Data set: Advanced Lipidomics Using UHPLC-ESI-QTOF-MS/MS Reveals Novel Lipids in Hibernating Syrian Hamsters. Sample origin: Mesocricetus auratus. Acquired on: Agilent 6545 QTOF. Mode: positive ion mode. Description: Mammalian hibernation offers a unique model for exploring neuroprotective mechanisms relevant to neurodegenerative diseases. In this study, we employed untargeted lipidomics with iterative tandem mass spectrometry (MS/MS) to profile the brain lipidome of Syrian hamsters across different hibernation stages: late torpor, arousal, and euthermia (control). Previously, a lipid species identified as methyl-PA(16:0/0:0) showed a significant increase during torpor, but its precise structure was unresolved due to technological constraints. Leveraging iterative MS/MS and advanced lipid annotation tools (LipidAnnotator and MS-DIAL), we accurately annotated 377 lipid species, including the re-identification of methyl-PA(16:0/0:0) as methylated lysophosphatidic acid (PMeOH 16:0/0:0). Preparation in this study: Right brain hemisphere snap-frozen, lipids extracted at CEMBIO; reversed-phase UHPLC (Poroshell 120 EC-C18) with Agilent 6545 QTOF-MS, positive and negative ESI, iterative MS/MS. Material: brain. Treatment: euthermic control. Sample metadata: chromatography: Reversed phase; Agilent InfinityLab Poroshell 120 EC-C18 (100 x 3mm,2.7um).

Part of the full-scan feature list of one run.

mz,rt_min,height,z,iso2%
457.321,11.66,4.6e3,1,-
449.337,11.66,4.5e3,1,-
922.700,11.66,4.2e3,1,-
149.023,11.66,3.4e3,-,-
898.552,11.66,2.0e3,-,-
641.545,11.66,1.9e3,-,-
377.329,11.66,1.7e3,-,-
444.308,11.66,1.7e3,-,-
590.547,11.66,1.6e3,-,-
405.368,11.66,1.3e3,-,-
603.507,11.66,1.1e3,-,-
463.316,11.66,1.1e3,-,-
428.378,11.66,1.1e3,-,-
369.384,11.67,4.0e3,-,-
340.393,11.67,2.5e3,-,-
786.538,11.67,2.5e3,-,-
916.645,11.67,2.5e3,-,-
456.285,11.67,1.4e3,-,-
429.376,11.67,1.3e3,-,-
684.567,11.67,1.0e3,-,-
732.548,11.67,9.7e2,-,-
509.498,11.67,9.4e2,-,-
695.639,11.67,9.4e2,-,-
465.387,11.67,9.2e2,-,-
493.420,11.67,8.2e2,-,-
444.379,11.69,5.1e3,1,-
512.415,11.69,4.2e3,-,-
581.553,11.69,3.0e3,-,-
408.368,11.69,3.0e3,-,-
888.569,11.69,2.5e3,-,-
385.379,11.69,2.3e3,-,-
435.266,11.69,1.5e3,-,-
701.578,11.69,1.2e3,-,-
687.557,11.69,1.1e3,-,-
234.185,11.69,1.0e3,-,-
884.534,11.69,9.8e2,-,-
558.431,11.69,9.8e2,-,-
711.590,11.69,9.5e2,-,-
883.570,11.69,9.0e2,-,-
596.509,11.69,7.9e2,-,-
371.317,11.71,4.9e3,-,-
702.650,11.71,2.7e3,-,-
571.461,11.71,1.7e3,-,-
151.096,11.71,1.6e3,-,-
632.586,11.71,1.4e3,-,-
358.368,11.71,1.1e3,-,-
552.484,11.71,1.0e3,-,-
796.605,11.72,4.5e3,-,-
805.678,11.72,3.1e3,-,-
898.699,11.72,2.4e3,1,-
596.588,11.72,1.9e3,-,-
477.369,11.72,1.7e3,-,-
666.687,11.72,1.7e3,-,-
497.425,11.72,1.6e3,-,-
884.728,11.72,1.5e3,-,-
388.317,11.72,1.4e3,-,-
910.548,11.72,1.4e3,-,-
613.512,11.72,1.1e3,-,-
230.248,11.72,9.9e2,-,-
165.965,11.72,9.8e2,-,-
726.607,11.72,8.9e2,-,-
393.297,11.72,8.7e2,-,-
683.594,11.72,8.5e2,-,-
791.601,11.74,5.0e3,1,26
627.492,11.74,4.3e3,-,-
241.003,11.74,3.5e3,-,-
556.442,11.74,3.4e3,-,-
628.498,11.74,2.9e3,1,-
580.568,11.74,2.4e3,-,-
863.635,11.74,1.2e3,-,-
371.162,11.74,1.0e3,-,-
285.335,11.74,9.8e2,-,-
539.514,11.74,8.7e2,-,-
647.501,11.76,3.5e3,-,-
213.009,11.76,2.3e3,-,-
861.668,11.76,2.0e3,-,-
568.553,11.76,1.5e3,-,-
790.571,11.76,1.5e3,-,-
508.456,11.76,1.2e3,-,-
370.387,11.76,1.2e3,-,-
131.162,11.76,1.1e3,-,-
821.594,11.76,1.1e3,-,-
686.563,11.76,1.0e3,-,-
357.147,11.76,1.0e3,-,-
563.468,11.76,9.9e2,-,-
448.350,11.76,9.8e2,-,-
645.497,11.76,7.6e2,-,-
850.570,11.77,4.8e3,1,-
768.590,11.77,2.5e3,-,-
579.538,11.77,1.7e3,-,-
538.398,11.77,1.3e3,-,-
870.622,11.77,1.0e3,-,-
640.536,11.77,9.9e2,-,-
906.557,11.79,5.0e3,1,-
452.394,11.79,4.3e3,1,-
854.718,11.79,4.2e3,-,-
689.491,11.79,3.2e3,-,-
531.477,11.79,3.1e3,-,-
419.315,11.79,2.4e3,-,-
909.532,11.79,2.2e3,-,-
823.571,11.79,2.1e3,-,-
465.362,11.79,2.0e3,-,-
922.552,11.79,1.9e3,-,-
313.274,11.79,1.8e3,-,-
852.679,11.79,1.6e3,-,-
1004.554,11.79,1.5e3,-,-
779.654,11.79,1.3e3,-,-
464.431,11.79,1.1e3,-,-
202.216,11.79,8.7e2,-,-
394.352,11.81,4.3e3,-,-
570.457,11.81,4.2e3,-,-
424.363,11.81,4.2e3,1,-
447.347,11.81,3.1e3,-,-
569.433,11.81,2.9e3,-,-
140.126,11.81,1.4e3,-,-
157.140,11.81,1.2e3,-,-
186.994,11.81,1.1e3,-,-
649.516,11.82,3.3e3,-,-
794.603,11.82,2.8e3,1,-
494.566,11.82,2.2e3,-,-
557.447,11.82,2.1e3,-,-
586.463,11.82,1.3e3,-,-
495.481,11.82,9.7e2,-,-
843.667,11.84,4.6e3,-,-
844.667,11.84,4.4e3,-,-
869.682,11.84,4.0e3,-,-
605.455,11.84,4.0e3,1,-
685.585,11.84,2.6e3,-,-
820.615,11.84,2.4e3,-,-
571.431,11.84,1.3e3,-,-
977.921,11.84,1.3e3,-,-
479.405,11.84,1.2e3,-,-
172.115,11.84,1.2e3,-,-
388.394,11.86,3.0e3,-,-
551.509,11.86,2.9e3,-,-
714.588,11.86,2.2e3,-,-
659.406,11.86,2.0e3,-,-
564.430,11.86,1.5e3,-,-
724.680,11.86,1.3e3,-,-
544.455,11.86,1.3e3,-,-
924.716,11.87,4.9e3,-,-
755.617,11.87,4.5e3,-,-
711.601,11.87,3.8e3,1,-
870.639,11.87,3.2e3,-,-
904.645,11.87,2.9e3,1,-
771.642,11.87,2.6e3,-,-
825.687,11.87,2.6e3,-,-
946.655,11.87,2.6e3,-,-
742.614,11.87,2.2e3,1,-
713.569,11.87,2.0e3,-,-
615.569,11.87,1.7e3,-,-
794.546,11.87,1.7e3,-,-
752.659,11.87,9.0e2,-,-
881.565,11.89,4.5e3,-,-
614.483,11.89,3.8e3,-,-
531.408,11.89,3.2e3,-,-
523.511,11.89,2.6e3,1,-
584.473,11.89,2.5e3,-,-
658.510,11.89,2.1e3,-,-
609.594,11.89,2.0e3,-,-
933.638,11.89,1.9e3,-,-
675.532,11.89,1.7e3,-,-
823.511,11.89,1.7e3,-,-
699.552,11.89,1.3e3,-,-
591.463,11.89,1.3e3,-,-
684.578,11.89,9.3e2,-,-
882.564,11.90,4.8e3,1,-
820.661,11.90,4.6e3,-,-
540.447,11.90,3.7e3,-,-
739.622,11.90,2.4e3,-,-
856.732,11.90,2.2e3,-,-
653.579,11.90,1.8e3,-,-
654.600,11.90,1.7e3,-,-
469.393,11.90,1.6e3,-,-
585.478,11.90,1.6e3,-,-
182.165,11.90,1.5e3,-,-
350.326,11.90,1.4e3,-,-
898.552,11.90,1.3e3,-,-
694.627,11.90,1.3e3,-,-
595.537,11.90,1.2e3,-,-
410.324,11.90,1.2e3,-,-
698.598,11.90,9.7e2,-,-
826.569,11.92,4.3e3,1,-
625.517,11.92,4.0e3,-,-
600.470,11.92,3.5e3,-,-
516.418,11.92,3.5e3,-,-
636.640,11.92,3.3e3,-,-
641.507,11.92,2.5e3,1,-
128.126,11.92,1.6e3,-,-
855.665,11.92,1.3e3,-,-
655.600,11.92,1.3e3,-,-
952.642,11.92,1.2e3,-,-
547.400,11.92,1.1e3,-,-
522.597,11.94,5.0e3,1,-
766.656,11.94,4.5e3,1,-
602.587,11.94,3.1e3,-,-
936.650,11.94,1.7e3,-,-
659.508,11.94,1.5e3,-,-
701.573,11.94,1.2e3,-,-
888.647,11.94,1.1e3,-,-
